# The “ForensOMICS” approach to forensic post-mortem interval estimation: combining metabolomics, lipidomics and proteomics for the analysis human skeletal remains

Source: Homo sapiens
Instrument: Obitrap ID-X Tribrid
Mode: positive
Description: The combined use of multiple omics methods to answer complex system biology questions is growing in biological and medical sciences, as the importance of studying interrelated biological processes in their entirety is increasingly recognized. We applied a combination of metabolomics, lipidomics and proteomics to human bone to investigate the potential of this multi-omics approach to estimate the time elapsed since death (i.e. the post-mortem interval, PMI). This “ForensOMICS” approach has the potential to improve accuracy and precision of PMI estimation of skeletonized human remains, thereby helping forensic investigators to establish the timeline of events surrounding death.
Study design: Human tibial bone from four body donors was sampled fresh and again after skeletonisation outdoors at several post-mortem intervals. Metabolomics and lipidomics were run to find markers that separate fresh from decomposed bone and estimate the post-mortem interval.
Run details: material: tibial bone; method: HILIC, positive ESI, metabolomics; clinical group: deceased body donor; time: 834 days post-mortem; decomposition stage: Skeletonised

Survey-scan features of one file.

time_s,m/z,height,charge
2,173.4598,1.8e5,-
7,519.0410,6.3e4,-
9,173.4608,1.1e5,-
20,173.4599,1.6e5,-
26,173.4611,2.6e5,-
26,819.5085,1.2e5,-
26,753.9709,1.1e5,2
26,521.3337,1.1e5,-
26,902.1241,1.1e5,-
26,622.4391,1.0e5,-
26,523.6688,1.0e5,-
26,553.0196,9.7e4,-
26,773.6157,9.0e4,-
26,464.2983,9.0e4,-
26,598.0841,8.2e4,-
26,622.3947,7.9e4,-
26,880.6124,7.3e4,-
26,713.0080,6.9e4,-
26,646.9684,6.9e4,-
26,923.6359,6.8e4,-
26,666.4670,6.7e4,-
34,173.4586,1.7e5,-
34,538.3437,1.0e5,3
34,793.0617,9.2e4,-
34,611.3860,8.9e4,-
34,842.0225,7.4e4,-
34,757.0329,7.0e4,-
35,173.4614,1.4e5,-
45,173.4601,3.4e5,-
45,731.4563,2.0e5,-
45,709.4433,1.9e5,2
45,800.0565,1.8e5,2
45,753.4687,1.7e5,-
45,514.3887,1.2e5,-
45,901.6222,1.2e5,-
45,797.9966,1.1e5,-
45,841.5218,9.5e4,-
45,539.7172,9.2e4,-
45,865.5933,8.7e4,-
45,612.7593,8.2e4,-
